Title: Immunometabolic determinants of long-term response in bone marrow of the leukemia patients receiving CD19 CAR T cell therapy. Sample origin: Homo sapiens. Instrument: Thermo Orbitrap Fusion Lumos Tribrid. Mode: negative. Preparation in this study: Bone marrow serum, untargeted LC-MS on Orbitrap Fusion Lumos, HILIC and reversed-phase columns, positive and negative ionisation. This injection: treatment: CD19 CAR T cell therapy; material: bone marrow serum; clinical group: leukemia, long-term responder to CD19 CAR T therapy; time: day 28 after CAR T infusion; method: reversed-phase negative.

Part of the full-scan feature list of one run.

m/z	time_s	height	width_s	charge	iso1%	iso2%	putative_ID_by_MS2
340.836	2	2.6e6	4	1	10	-
476.776	2	2.0e6	3	-	-	-
416.797	3	2.0e6	4	1	15	15
344.867	4	1.9e6	12	1	13	-
326.830	4	1.5e6	6	1	10	-
123.946	4	1.3e6	8	-	-	-
453.787	5	1.5e6	10	1	14	-
307.856	9	3.6e6	17	-	-	-
235.926	16	1.0e7	46	-	-	-
207.931	17	2.9e6	46	-	-	-
239.903	17	1.3e6	46	-	-	-
225.897	19	1.4e6	42	1	3	-
116.929	21	1.1e7	46	-	-	-
145.931	21	2.5e6	19	-	-	-
117.929	23	1.4e6	46	-	-	-
352.854	23	2.2e6	40	1	9	3
145.931	26	2.4e6	15	-	-	-
198.936	45	6.8e6	51	-	-	-
174.956	49	1.7e6	11	-	-	-
275.906	50	1.6e6	5	1	17	14
272.959	51	2.7e6	5	1	28	27
158.979	52	7.4e6	7	1	12	15
115.921	52	1.5e6	36	1	11	-
226.966	53	3.3e6	3	1	12	14
362.941	54	5.0e6	5	1	17	12
294.954	54	2.3e6	5	1	15	15
498.916	54	2.1e6	5	1	19	14
430.929	54	2.0e6	5	1	17	12
334.911	54	1.4e6	3	-	-	-
371.901	54	1.3e6	4	-	-	-
507.876	54	1.3e6	3	-	-	-
566.903	54	2.5e6	5	1	23	17
634.892	54	2.0e6	5	1	32	20
702.879	54	1.6e6	5	1	29	20
112.986	55	3.1e7	2	-	-	-
1132.797	58	5.0e6	5	1	19	-
895.343	58	4.5e6	5	2	54	-
963.331	58	2.8e6	5	1	12	-
178.296	58	1.7e6	3	-	-	-
1174.778	58	1.5e6	5	1	34	-
588.898	59	1.0e8	6	1	10	4
520.910	59	9.8e7	5	1	9	4
452.923	59	9.3e7	6	1	8	3
656.886	59	7.3e7	6	1	13	4
724.873	59	6.9e7	6	1	12	4
792.861	59	5.5e7	6	1	13	4
860.848	59	3.6e7	6	1	17	4
928.836	59	2.2e7	6	1	16	4
758.867	59	2.1e7	5	1	14	-
826.855	59	1.8e7	5	1	15	-
690.880	59	1.8e7	6	1	12	-
894.842	59	1.4e7	5	1	17	-
672.860	59	1.4e7	5	1	15	11
996.823	59	1.3e7	6	1	18	-
766.854	59	1.1e7	5	1	20	-
800.848	59	1.1e7	5	1	20	-
834.842	59	1.0e7	5	1	20	-
1064.811	59	9.3e6	5	1	19	-
732.860	59	9.0e6	5	1	17	-
868.835	59	8.8e6	5	1	23	-
962.829	59	7.8e6	5	1	15	-
698.867	59	7.8e6	5	-	-	-
902.829	59	7.2e6	5	1	27	-
793.363	59	6.3e6	5	2	116	-
936.823	59	6.2e6	4	1	26	-
759.369	59	6.0e6	5	2	47	-
827.356	59	5.8e6	5	-	-	-
1030.817	59	5.7e6	5	1	20	-
725.375	59	5.7e6	5	1	9	-
861.350	59	5.2e6	5	2	116	-
970.816	59	5.1e6	5	1	26	-
622.892	59	4.7e6	5	1	11	-
691.381	59	4.4e6	5	2	48	-
1098.803	59	4.1e6	5	1	18	-
664.873	59	4.1e6	5	1	23	-
1038.804	59	3.9e6	4	1	28	-
1004.810	59	3.8e6	5	1	27	-
929.337	59	3.4e6	5	2	107	-
1072.797	59	3.0e6	5	1	29	-
657.388	59	3.0e6	5	1	9	-
869.337	59	3.0e6	4	2	67	-
767.356	59	2.9e6	4	2	76	-
835.343	59	2.8e6	5	2	74	-
1200.785	59	2.7e6	5	1	23	-
1106.791	59	2.7e6	4	1	39	-
842.828	59	2.5e6	4	1	25	-
733.362	59	2.5e6	5	2	63	-
774.841	59	2.4e6	5	1	31	-
1031.318	59	2.3e6	4	-	-	-
1166.791	59	2.2e6	5	1	22	-
699.369	59	2.1e6	5	-	-	-
1140.784	59	2.1e6	4	1	26	-
937.324	59	1.9e6	5	2	82	-
971.318	59	1.8e6	4	2	73	-
910.816	59	1.7e6	5	1	35	-
1268.772	59	1.6e6	5	-	-	-
1005.312	59	1.5e6	4	2	65	-
1099.306	59	1.4e6	5	-	-	-
1039.306	59	1.3e6	5	2	86	-
384.935	59	7.3e7	6	1	7	2
316.948	59	7.2e7	6	1	6	2
112.986	59	6.4e7	8	1	2	1
248.960	59	6.2e7	6	1	5	1
604.872	59	1.6e7	5	1	11	10
536.884	59	1.4e7	5	1	9	9
740.847	59	1.4e7	5	1	12	11
180.973	59	1.2e7	7	1	4	-
808.835	59	1.1e7	6	1	20	11
468.897	59	1.0e7	5	1	10	7
876.822	59	8.3e6	5	-	-	-
944.809	59	5.4e6	5	1	21	10
400.910	59	4.5e6	5	-	-	-
1012.797	59	3.3e6	5	1	23	12
801.349	59	3.0e6	4	2	70	-
997.325	59	2.8e6	5	2	81	-
1080.784	59	2.7e6	5	1	31	-
332.922	59	2.4e6	6	-	-	-
1065.312	59	2.2e6	5	2	79	-
903.330	59	2.1e6	5	2	91	-
630.881	59	1.9e6	5	-	-	-
706.854	59	1.5e6	4	1	34	-
991.809	60	1.5e6	2	-	-	-
510.881	61	2.6e7	2	-	-	-
578.869	61	2.4e7	2	-	-	-
442.894	61	2.1e7	2	-	-	-
374.906	61	1.9e7	2	-	-	-
714.844	61	1.7e7	2	-	-	-
782.832	61	1.2e7	2	-	-	-
850.819	61	8.4e6	2	-	-	-
580.867	61	7.8e6	2	-	-	-
512.879	61	7.4e6	2	-	-	-
648.855	61	6.0e6	2	-	-	-
306.919	61	2.4e7	2	-	-	-
238.932	61	2.2e7	2	-	-	-
102.957	61	1.6e7	3	-	-	-
308.916	61	7.9e6	2	-	-	-
104.954	61	6.5e6	3	-	-	-
376.903	61	6.2e6	2	-	-	-
154.062	62	2.4e6	2	-	-	-
668.693	62	2.2e6	2	-	-	-
610.733	62	2.2e6	2	-	-	-
268.801	62	2.6e7	2	-	-	-
145.062	62	2.5e7	2	1	6	-	Glutamine, C5H10N2O3 [M-H]-
270.798	62	1.7e7	2	-	-	-
266.804	62	1.6e7	2	-	-	-
203.021	62	7.5e6	2	-	-	-
326.760	62	7.1e6	2	-	-	-
444.674	62	6.0e6	2	-	-	-
210.843	62	5.9e6	4	-	-	-
272.795	62	5.8e6	2	-	-	-
328.757	62	5.6e6	2	-	-	-
442.677	62	5.2e6	2	-	-	-
436.853	62	4.7e6	2	-	-	-
152.884	62	4.6e6	5	-	-	-
384.718	62	4.6e6	2	-	-	-
208.845	62	4.4e6	3	-	-	-
386.715	62	4.3e6	2	-	-	-
260.979	62	4.0e6	2	-	-	-
446.671	62	3.7e6	2	-	-	-
324.763	62	3.5e6	2	-	-	-
320.935	62	3.5e6	2	-	-	-
318.938	62	3.0e6	2	-	-	-
438.850	62	2.9e6	2	-	-	-
212.840	62	2.9e6	4	-	-	-
262.976	62	2.8e6	2	-	-	-
506.627	62	2.5e6	2	-	-	-
388.713	62	2.5e6	2	-	-	-
612.728	62	2.4e6	2	-	-	-
378.894	62	2.3e6	2	-	-	-
330.754	62	2.3e6	2	-	-	-
205.018	62	2.3e6	2	-	-	-
284.775	62	2.2e6	2	-	-	-
127.051	62	2.1e6	2	-	-	-
382.721	62	2.1e6	2	-	-	-
440.680	62	1.9e6	2	-	-	-
518.607	62	1.8e6	2	-	-	-
448.668	62	1.7e6	2	-	-	-
670.687	62	1.6e6	2	-	-	-
282.778	62	1.3e6	2	-	-	-
132.030	62	1.3e6	2	-	-	-
286.772	62	1.3e6	3	-	-	-
124.007	63	4.6e6	2	-	-	-
181.966	63	2.0e6	2	-	-	-
154.881	63	1.7e6	4	-	-	-
146.046	64	7.6e6	2	1	6	-	glutamic acid, C5H9NO4 [M-H]-
225.987	64	2.4e6	2	-	-	-
204.005	64	2.0e6	2	-	-	-
215.033	64	1.4e8	4	1	7	33
303.921	64	1.4e6	3	1	7	66
242.080	65	2.7e6	4	1	8	-	C7H17NO6P-
292.073	65	1.4e6	3	-	-	-
197.808	66	9.4e7	14	-	-	-
195.812	66	7.4e7	15	-	-	-
201.802	66	1.1e7	14	1	2	9
196.812	66	1.6e6	14	-	-	-
198.808	66	2.2e6	14	-	-	-
179.842	67	3.3e6	13	1	3	34
177.845	67	3.0e6	13	1	3	-
377.086	67	2.0e6	4	1	13	32
199.805	68	4.8e7	14	-	-	-
